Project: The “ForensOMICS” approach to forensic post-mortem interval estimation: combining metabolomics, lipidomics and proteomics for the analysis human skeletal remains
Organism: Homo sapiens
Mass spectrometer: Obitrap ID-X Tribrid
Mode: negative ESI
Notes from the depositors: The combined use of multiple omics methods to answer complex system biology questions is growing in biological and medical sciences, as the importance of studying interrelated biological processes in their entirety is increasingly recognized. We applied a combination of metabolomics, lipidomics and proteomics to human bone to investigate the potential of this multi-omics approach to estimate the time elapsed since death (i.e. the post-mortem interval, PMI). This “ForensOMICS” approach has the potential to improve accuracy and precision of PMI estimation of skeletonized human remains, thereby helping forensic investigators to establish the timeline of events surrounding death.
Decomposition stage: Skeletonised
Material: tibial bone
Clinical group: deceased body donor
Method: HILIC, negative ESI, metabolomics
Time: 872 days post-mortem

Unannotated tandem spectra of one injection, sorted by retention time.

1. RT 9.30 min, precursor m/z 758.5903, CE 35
102.9562 : 70; 112.9849 : 100; 119.0243 : 10; 139.0061 : 16;
140.0111 : 11; 181.8281 : 11; 216.8639 : 12; 237.0654 : 17;
317.2202 : 12; 372.8996 : 14; 712.4572 : 32

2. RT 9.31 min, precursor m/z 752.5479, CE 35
96.9595 : 12; 100.9329 : 60; 115.9200 : 28; 130.9466 : 6;
131.9493 : 7; 158.9746 : 100; 202.7623 : 9; 204.9947 : 12;
431.9461 : 11; 477.1642 : 10; 706.4999 : 35; 725.9069 : 12

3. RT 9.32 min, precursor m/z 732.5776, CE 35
112.9851 : 35; 121.9941 : 11; 133.1128 : 10; 133.9198 : 11;
139.0066 : 20; 149.0404 : 12; 152.1423 : 12; 247.2132 : 14;
296.7116 : 16; 345.7206 : 16; 364.9180 : 15; 448.3165 : 15;
465.2856 : 18; 627.5188 : 100; 687.4317 : 53; 687.5757 : 90;
691.6428 : 16; 716.4529 : 15

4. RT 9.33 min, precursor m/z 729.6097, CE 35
97.8872 : 54; 194.9407 : 55; 303.3032 : 58; 367.3276 : 60;
417.3210 : 100; 464.1827 : 56; 485.5258 : 58; 524.9926 : 61;
612.2050 : 78; 683.6344 : 97

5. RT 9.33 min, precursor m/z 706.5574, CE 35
104.9158 : 10; 112.9858 : 100; 154.0890 : 9; 171.1926 : 9;
204.9832 : 9; 308.7505 : 10; 400.3441 : 13; 433.3163 : 10;
464.7844 : 11; 612.5732 : 28; 616.5483 : 32; 660.5850 : 13;
668.6251 : 27

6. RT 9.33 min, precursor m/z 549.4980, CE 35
485.4824 : 34; 503.4928 : 100

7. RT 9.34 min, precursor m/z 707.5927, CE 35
85.0557 : 25; 112.9858 : 100; 113.1186 : 26; 132.0956 : 24;
135.9284 : 26; 380.4189 : 28; 455.4817 : 28; 584.4188 : 31;
617.5484 : 47; 669.6259 : 46

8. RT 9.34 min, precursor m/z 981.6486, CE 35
105.8541 : 35; 109.0539 : 29; 112.9851 : 87; 165.0631 : 44;
201.8553 : 50; 249.0596 : 48; 337.2476 : 50; 388.6985 : 59;
405.9962 : 52; 691.9473 : 56; 785.6505 : 68; 935.6693 : 100;
956.7620 : 54

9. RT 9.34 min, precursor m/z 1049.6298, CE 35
108.1003 : 45; 112.9848 : 66; 124.8592 : 60; 152.8299 : 70;
174.9150 : 66; 180.8560 : 76; 236.8940 : 76; 370.3819 : 84;
415.2258 : 93; 519.8053 : 89; 707.4561 : 80; 758.6815 : 90;
912.4093 : 100

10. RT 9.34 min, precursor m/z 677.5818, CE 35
84.0087 : 100; 263.8740 : 84; 310.0256 : 70; 415.8772 : 79;
435.0375 : 75

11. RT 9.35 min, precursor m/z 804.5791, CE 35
100.9329 : 100; 112.9851 : 20; 115.9201 : 50; 139.8831 : 24;
148.8989 : 21; 158.1577 : 21; 158.9745 : 80; 239.8178 : 28;
295.0802 : 31; 328.9971 : 33; 344.9996 : 26; 367.8020 : 27;
406.8633 : 30; 419.3812 : 31; 620.1548 : 31; 626.5045 : 38;
631.0334 : 32; 654.6655 : 33

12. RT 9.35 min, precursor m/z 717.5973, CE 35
95.0250 : 15; 115.1467 : 16; 190.0913 : 17; 373.7542 : 17;
643.5837 : 20; 681.6266 : 100; 717.5995 : 45

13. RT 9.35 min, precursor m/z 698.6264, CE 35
108.8720 : 3; 118.0216 : 3; 118.0511 : 13; 130.0511 : 15;
255.2335 : 5; 267.2336 : 12; 273.7776 : 4; 350.4242 : 3;
374.2921 : 38; 382.9001 : 3; 392.8312 : 3; 450.1093 : 3;
488.8631 : 4; 698.6331 : 100

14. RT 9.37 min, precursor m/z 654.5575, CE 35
89.9168 : 69; 217.8546 : 77; 219.1978 : 86; 285.3315 : 81;
309.3154 : 100; 355.3230 : 87; 654.5504 : 82

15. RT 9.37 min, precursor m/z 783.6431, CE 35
130.0501 : 5; 267.2318 : 5; 374.2896 : 24; 698.6276 : 100

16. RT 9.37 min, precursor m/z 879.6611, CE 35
112.9850 : 100; 127.9575 : 5; 165.1248 : 6; 180.9720 : 24;
194.8013 : 6; 204.8358 : 7; 210.1794 : 6; 241.2158 : 16;
539.6475 : 7; 698.6285 : 37; 700.5630 : 10; 701.5572 : 9;
702.5613 : 30; 733.9406 : 7; 742.6066 : 9; 743.6100 : 8;
744.6085 : 30; 834.6587 : 39

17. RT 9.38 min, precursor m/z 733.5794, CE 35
87.8760 : 6; 112.9850 : 24; 132.0132 : 8; 149.0788 : 10;
232.2859 : 12; 302.9676 : 12; 382.4414 : 12; 570.2054 : 12;
627.5181 : 100; 687.4337 : 31; 687.5762 : 85; 711.8813 : 13

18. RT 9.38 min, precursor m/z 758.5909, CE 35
112.9849 : 100; 139.0062 : 31; 146.1009 : 21; 244.2946 : 26;
257.8551 : 24; 262.2768 : 26; 282.8723 : 23; 284.9330 : 25;
493.1111 : 26; 616.6675 : 31; 712.4549 : 39

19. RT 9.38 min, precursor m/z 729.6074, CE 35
118.0398 : 48; 126.8580 : 46; 159.9049 : 49; 226.8001 : 61;
267.2146 : 100; 656.7677 : 52; 688.5267 : 53

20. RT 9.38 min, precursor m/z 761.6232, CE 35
103.0555 : 18; 105.9040 : 19; 125.0932 : 23; 132.0225 : 25;
155.1980 : 26; 177.1852 : 26; 183.8542 : 36; 312.8545 : 30;
336.0742 : 32; 447.6853 : 31; 549.6163 : 37; 625.5004 : 50;
663.8526 : 37; 698.6277 : 100; 707.1960 : 35; 725.6450 : 89

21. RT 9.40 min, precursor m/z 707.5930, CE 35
96.8621 : 81; 160.1123 : 95; 198.8880 : 91; 216.7638 : 84;
339.4018 : 82; 396.1569 : 100; 404.3460 : 89

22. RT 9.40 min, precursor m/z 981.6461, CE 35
102.9901 : 43; 112.9851 : 88; 116.0928 : 54; 118.1083 : 48;
145.0338 : 59; 166.8932 : 55; 198.7957 : 79; 228.8245 : 76;
280.7159 : 78; 285.7755 : 71; 294.8448 : 72; 334.8522 : 78;
357.1686 : 74; 489.4576 : 94; 633.2297 : 79; 784.4105 : 75;
851.2740 : 87; 935.6642 : 100

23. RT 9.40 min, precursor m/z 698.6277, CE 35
100.0405 : 4; 118.0511 : 11; 130.0512 : 10; 255.2337 : 4;
267.2336 : 9; 308.2601 : 2; 338.2707 : 2; 356.2817 : 2;
374.2921 : 36; 399.3489 : 2; 698.6331 : 100

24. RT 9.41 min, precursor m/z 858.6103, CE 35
100.9330 : 84; 115.9200 : 46; 158.9747 : 100; 632.5969 : 18;
766.6019 : 8; 776.5494 : 9; 794.5618 : 21; 812.6616 : 87

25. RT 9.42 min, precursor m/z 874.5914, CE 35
101.9120 : 4; 110.0994 : 4; 112.9850 : 12; 129.8781 : 5;
146.9603 : 56; 153.0511 : 5; 158.9600 : 7; 174.9550 : 100;
189.0577 : 7; 227.9136 : 6; 254.2100 : 7; 262.7816 : 7;
287.0908 : 6; 327.6722 : 7; 371.6764 : 7; 458.2400 : 14;
728.8308 : 9; 782.5820 : 26

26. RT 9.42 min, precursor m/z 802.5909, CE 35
101.9382 : 9; 102.9561 : 100; 111.8606 : 10; 152.1024 : 13;
175.1329 : 12; 260.3146 : 13; 518.6808 : 15; 698.6280 : 18;
720.8369 : 15; 756.2891 : 14

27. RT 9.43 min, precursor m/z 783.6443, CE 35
118.0501 : 4; 130.0501 : 6; 267.2309 : 9; 374.2891 : 34;
698.6273 : 100

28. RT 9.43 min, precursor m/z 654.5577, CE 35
89.0270 : 100; 97.1341 : 61; 100.0836 : 64; 112.9850 : 58;
132.1171 : 65; 146.9590 : 77; 169.9135 : 65; 180.8441 : 65;
195.2078 : 71; 249.8051 : 80; 405.1933 : 63

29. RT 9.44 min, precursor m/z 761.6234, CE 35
98.0010 : 29; 112.9850 : 38; 115.8472 : 29; 129.8699 : 35;
194.1663 : 38; 222.7418 : 42; 231.8239 : 41; 233.0130 : 44;
233.8042 : 41; 251.0148 : 48; 284.0017 : 48; 349.7035 : 50;
386.0762 : 47; 610.1729 : 53; 625.5022 : 78; 698.6254 : 100

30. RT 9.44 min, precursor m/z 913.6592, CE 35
103.0004 : 4; 117.0018 : 5; 130.8340 : 6; 134.9612 : 5;
136.9023 : 7; 140.9043 : 6; 141.9834 : 6; 150.1911 : 6;
230.8364 : 8; 239.8526 : 7; 413.7119 : 7; 454.2779 : 7;
675.2873 : 8; 760.5267 : 9; 777.5438 : 38; 845.6542 : 8;
867.5997 : 100

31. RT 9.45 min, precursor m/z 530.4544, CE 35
84.0084 : 2; 90.9475 : 1; 137.9366 : 1; 168.9319 : 1;
259.1591 : 2; 307.3719 : 1; 530.4546 : 100

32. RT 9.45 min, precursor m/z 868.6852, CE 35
263.8421 : 4; 280.0075 : 4; 374.2351 : 5; 397.2248 : 4;
513.1990 : 5; 543.0098 : 4; 627.5354 : 4; 660.6263 : 6;
686.5244 : 4; 822.5867 : 21; 822.6800 : 100; 826.1324 : 4

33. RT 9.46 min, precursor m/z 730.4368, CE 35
86.9342 : 10; 93.8841 : 8; 186.9843 : 8; 376.2413 : 10;
414.0479 : 10; 448.2800 : 9; 462.2886 : 31; 463.2905 : 60;
552.3369 : 18; 553.3403 : 59; 594.3845 : 14; 595.3879 : 56;
685.4380 : 100

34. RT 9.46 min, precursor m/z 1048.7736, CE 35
118.9892 : 6; 131.9801 : 6; 132.0395 : 6; 177.8767 : 8;
300.8074 : 8; 326.2151 : 8; 456.2895 : 8; 644.5016 : 21;
834.2989 : 9; 886.7258 : 29; 969.1973 : 8; 1025.7708 : 9;
1048.7708 : 100

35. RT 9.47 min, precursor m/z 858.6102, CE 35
100.9329 : 44; 100.9363 : 9; 113.8800 : 8; 115.9200 : 20;
116.0401 : 8; 121.9163 : 14; 128.8736 : 9; 136.9155 : 9;
158.9748 : 40; 187.1403 : 12; 218.9920 : 14; 241.1741 : 12;
292.0186 : 15; 661.1177 : 16; 776.5481 : 23; 788.5953 : 16;
794.5585 : 100; 812.6527 : 19

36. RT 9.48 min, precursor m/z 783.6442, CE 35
86.0696 : 6; 104.1413 : 8; 129.0628 : 10; 167.1007 : 13;
168.1557 : 15; 199.8294 : 14; 242.9463 : 13; 250.7494 : 15;
374.2900 : 26; 409.6664 : 15; 463.8169 : 16; 557.9175 : 16;
698.6267 : 100; 737.6028 : 23; 740.4849 : 15

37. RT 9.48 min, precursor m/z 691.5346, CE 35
610.5099 : 4; 628.5198 : 71; 646.5302 : 100

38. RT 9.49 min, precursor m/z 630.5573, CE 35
104.0478 : 68; 151.0988 : 80; 169.9997 : 100; 187.1785 : 88;
199.9280 : 73; 284.8362 : 88; 389.0826 : 93

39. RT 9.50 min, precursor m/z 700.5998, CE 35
97.9516 : 11; 102.9515 : 13; 522.3436 : 24; 550.9834 : 11;
600.3458 : 12; 652.4060 : 11; 654.6060 : 65; 700.6044 : 100

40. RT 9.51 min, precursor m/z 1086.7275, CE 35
112.9850 : 29; 120.0575 : 25; 122.0911 : 23; 124.9036 : 28;
126.0276 : 25; 135.9623 : 28; 154.0335 : 30; 226.9193 : 34;
232.0596 : 40; 315.3541 : 42; 420.5123 : 38; 431.6897 : 37;
616.2499 : 41; 647.7844 : 42; 871.7251 : 41; 908.6480 : 94;
972.7336 : 100

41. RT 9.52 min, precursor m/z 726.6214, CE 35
82.0410 : 5; 98.0664 : 4; 112.9857 : 13; 265.2164 : 5;
265.7100 : 5; 291.1182 : 4; 335.3336 : 5; 337.3480 : 8;
381.3361 : 4; 383.3533 : 13; 390.3206 : 4; 426.3971 : 5;
438.3959 : 6; 461.3795 : 6; 506.3311 : 5; 669.8518 : 4;
680.6220 : 100; 726.6255 : 7

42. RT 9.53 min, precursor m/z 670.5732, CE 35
94.1181 : 32; 104.0409 : 26; 119.0917 : 27; 169.7904 : 32;
187.0691 : 28; 590.4476 : 40; 624.5889 : 100

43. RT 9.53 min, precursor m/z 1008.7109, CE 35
121.1182 : 26; 197.1255 : 35; 199.0097 : 39; 208.7536 : 46;
344.9643 : 48; 972.7274 : 100

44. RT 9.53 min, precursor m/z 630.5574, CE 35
118.0787 : 70; 135.1341 : 78; 262.9613 : 86; 269.7318 : 82;
281.3282 : 78; 294.8284 : 79; 528.3807 : 91; 581.7086 : 93;
630.5576 : 100

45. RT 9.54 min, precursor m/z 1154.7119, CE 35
109.0981 : 36; 127.9232 : 50; 217.1331 : 59; 359.8685 : 67;
513.6697 : 75; 875.7772 : 64; 972.7262 : 98; 1038.2289 : 81;
1049.4374 : 100; 1090.8057 : 84

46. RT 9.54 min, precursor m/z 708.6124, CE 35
335.3328 : 9; 406.3701 : 7; 614.5902 : 8; 662.6118 : 100

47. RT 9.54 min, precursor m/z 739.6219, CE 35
119.9641 : 2; 141.1100 : 2; 149.1714 : 2; 166.1720 : 2;
174.1872 : 2; 201.8833 : 2; 236.1043 : 4; 242.1716 : 3;
400.0627 : 3; 478.8151 : 3; 593.2794 : 3; 606.7437 : 3;
639.5692 : 3; 667.5989 : 11; 680.6691 : 3; 721.6163 : 3;
739.6212 : 100

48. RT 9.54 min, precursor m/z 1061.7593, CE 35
117.9767 : 4; 152.9946 : 7; 156.9618 : 4; 177.8219 : 4;
201.9072 : 5; 208.7560 : 4; 269.2469 : 44; 297.2781 : 31;
351.9622 : 5; 405.2399 : 10; 433.2703 : 8; 558.2985 : 4;
589.9833 : 5; 703.5271 : 7; 868.6691 : 5; 990.1887 : 6;
1015.8231 : 7; 1061.7588 : 100

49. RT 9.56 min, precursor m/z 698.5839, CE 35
137.1032 : 29; 156.8252 : 37; 248.1735 : 29; 252.0666 : 30;
275.1510 : 30; 286.0785 : 40; 320.1042 : 36; 522.3456 : 66;
580.5134 : 32; 654.4405 : 43; 654.6093 : 100; 662.6103 : 37

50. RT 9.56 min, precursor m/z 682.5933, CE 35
81.0817 : 4; 105.8650 : 5; 219.1762 : 4; 309.3154 : 5;
311.3129 : 4; 597.0173 : 5; 636.5911 : 100

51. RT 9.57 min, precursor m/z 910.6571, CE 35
109.9282 : 46; 112.9851 : 65; 135.1557 : 57; 149.1033 : 67;
150.8226 : 61; 175.8026 : 74; 630.9560 : 95; 666.2830 : 100;
901.7672 : 99

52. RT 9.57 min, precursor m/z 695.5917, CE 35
138.3393 : 5; 152.5640 : 5; 173.4052 : 100; 186.6851 : 5;
209.8669 : 5; 237.8416 : 5; 252.5957 : 5; 649.5910 : 8

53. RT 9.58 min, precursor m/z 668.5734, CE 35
167.0462 : 20; 316.1487 : 19; 482.4139 : 20; 516.8043 : 17;
624.5927 : 100

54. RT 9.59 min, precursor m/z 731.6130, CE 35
158.9251 : 7; 165.9672 : 7; 184.1647 : 7; 229.2886 : 7;
287.1240 : 7; 462.2882 : 33; 463.2903 : 58; 476.8204 : 9;
477.9595 : 7; 552.3384 : 22; 553.3409 : 57; 595.3875 : 50;
650.9348 : 9; 685.4379 : 100

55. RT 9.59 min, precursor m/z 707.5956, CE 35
370.3413 : 5; 413.3832 : 4; 661.5787 : 6; 669.6260 : 100;
671.6324 : 17; 707.6008 : 74

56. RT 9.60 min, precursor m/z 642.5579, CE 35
153.8482 : 17; 155.0454 : 19; 209.8196 : 19; 218.7516 : 21;
407.0805 : 19; 463.2703 : 26; 464.2732 : 79; 505.3197 : 31;
506.3204 : 100; 596.3703 : 86

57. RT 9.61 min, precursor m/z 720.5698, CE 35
91.0937 : 13; 99.8891 : 13; 112.9857 : 75; 162.0432 : 14;
208.9554 : 13; 226.9751 : 14; 288.1974 : 24; 306.2083 : 41;
335.9512 : 14; 350.8068 : 15; 387.0852 : 15; 462.2907 : 17;
628.5252 : 33; 656.5596 : 14; 674.3646 : 18; 674.5607 : 100;
674.8550 : 16; 682.6301 : 20

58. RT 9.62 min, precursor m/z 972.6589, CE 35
103.9559 : 11; 170.9511 : 14; 190.8768 : 15; 374.4223 : 16;
583.0810 : 17; 751.8392 : 20; 767.2138 : 17; 776.5460 : 22;
777.5483 : 29; 794.5644 : 24; 795.5591 : 100; 811.8371 : 18;
909.6466 : 23

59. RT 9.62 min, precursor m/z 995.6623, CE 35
104.8905 : 15; 112.9849 : 77; 180.9720 : 32; 209.1394 : 19;
252.9369 : 21; 266.7054 : 25; 271.9622 : 21; 300.9389 : 21;
409.8489 : 22; 459.8862 : 23; 483.5624 : 22; 511.8238 : 25;
784.5122 : 31; 799.6667 : 100

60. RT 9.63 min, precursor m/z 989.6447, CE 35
118.9655 : 17; 142.1706 : 12; 146.9603 : 56; 174.9551 : 100;
241.2522 : 15; 272.0506 : 16; 685.9344 : 18; 943.7844 : 45

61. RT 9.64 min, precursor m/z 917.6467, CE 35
94.9520 : 15; 101.0766 : 18; 102.9561 : 52; 110.0234 : 20;
114.9966 : 21; 132.9325 : 28; 207.2519 : 31; 225.9587 : 33;
330.9373 : 38; 525.3282 : 35; 727.4789 : 45; 799.6675 : 100

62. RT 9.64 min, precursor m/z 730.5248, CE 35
257.1548 : 6; 261.1324 : 14; 375.2400 : 10; 447.2797 : 7;
462.2881 : 75; 480.2977 : 6; 552.3387 : 66; 558.4130 : 100;
594.3862 : 47; 684.4362 : 91; 730.5304 : 59

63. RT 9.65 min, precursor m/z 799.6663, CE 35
90.0977 : 36; 98.1186 : 40; 113.0663 : 50; 123.0628 : 46;
126.9733 : 43; 140.0835 : 55; 168.1642 : 72; 222.8990 : 57;
338.8088 : 65; 339.9745 : 72; 469.3923 : 70; 518.9680 : 73;
551.4773 : 65; 571.1896 : 67; 621.4045 : 86; 686.3281 : 74;
753.5033 : 100

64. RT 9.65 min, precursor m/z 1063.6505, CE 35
102.9646 : 22; 111.9375 : 21; 112.9849 : 100; 130.1545 : 21;
192.1443 : 37; 201.8561 : 33; 248.9601 : 36; 309.8701 : 35

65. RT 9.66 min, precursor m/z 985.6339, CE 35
182.9628 : 74; 235.8942 : 84; 301.1859 : 86; 529.6570 : 100;
573.1565 : 94; 593.1276 : 88; 595.3021 : 91

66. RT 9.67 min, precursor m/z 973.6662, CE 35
107.1144 : 6; 175.8468 : 8; 187.0549 : 9; 246.7565 : 10;
320.1320 : 12; 705.0778 : 11; 777.5478 : 46; 794.5570 : 16;
795.5600 : 100; 909.6423 : 19; 960.8550 : 12

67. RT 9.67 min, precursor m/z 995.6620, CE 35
112.9850 : 100; 121.1564 : 12; 172.8567 : 14; 180.9722 : 23;
192.8056 : 15; 218.8591 : 16; 225.2448 : 21; 265.2193 : 16;
272.8508 : 17; 285.7193 : 16; 517.7448 : 19; 654.3250 : 17;
737.1394 : 18; 774.2007 : 18; 799.6641 : 47

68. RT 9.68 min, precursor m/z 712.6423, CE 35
94.1223 : 8; 118.0510 : 9; 130.0508 : 10; 130.1722 : 8;
267.2320 : 15; 304.9142 : 15; 305.1755 : 8; 341.7446 : 8;
374.2920 : 21; 375.1225 : 8; 387.0026 : 8; 388.3062 : 9;
411.8394 : 9; 666.6406 : 23; 712.6491 : 100

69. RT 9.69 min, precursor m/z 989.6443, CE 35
99.8897 : 8; 113.1290 : 10; 146.9604 : 33; 171.1653 : 13;
174.9552 : 100; 187.9874 : 13; 225.1899 : 15; 226.2214 : 13;
275.6990 : 15; 524.7786 : 16; 581.4128 : 18; 769.4604 : 20;
943.7811 : 65

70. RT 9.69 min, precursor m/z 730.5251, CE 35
115.9210 : 5; 128.8921 : 5; 129.9016 : 5; 158.9757 : 6;
227.1807 : 5; 289.0135 : 5; 319.2742 : 5; 375.2400 : 12;
462.2881 : 89; 489.3269 : 6; 538.0188 : 5; 552.3387 : 82;
554.3148 : 7; 558.4135 : 51; 594.3856 : 68; 612.3969 : 7;
684.4361 : 100; 684.6415 : 12

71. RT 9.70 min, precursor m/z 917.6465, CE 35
93.9060 : 39; 94.9610 : 43; 102.9563 : 84; 119.9383 : 53;
148.9804 : 62; 217.0648 : 75; 304.0059 : 74; 381.3666 : 88;
405.3572 : 91; 702.7363 : 100; 902.3504 : 92

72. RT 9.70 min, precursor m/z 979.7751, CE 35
126.8306 : 9; 138.0022 : 12; 138.8285 : 12; 146.8621 : 13;
189.0770 : 14; 225.0570 : 12; 245.7642 : 13; 256.8102 : 14;
433.4820 : 14; 446.0071 : 16; 490.3656 : 14; 933.6661 : 100

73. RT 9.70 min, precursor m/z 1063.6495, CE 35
103.0514 : 42; 112.9850 : 100; 168.1039 : 79; 191.2006 : 80;
216.0636 : 69; 222.0184 : 84; 235.8515 : 84; 254.1940 : 69;
266.8928 : 67; 391.8306 : 78; 963.9676 : 86; 976.5002 : 90

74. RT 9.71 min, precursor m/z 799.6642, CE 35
124.1002 : 24; 133.0421 : 26; 142.1369 : 25; 145.9083 : 27;
153.0349 : 35; 212.1770 : 40; 272.0094 : 35; 417.3910 : 40;
437.2072 : 36; 542.4479 : 42; 605.4309 : 36; 621.4056 : 100;
660.4696 : 36; 753.5057 : 46
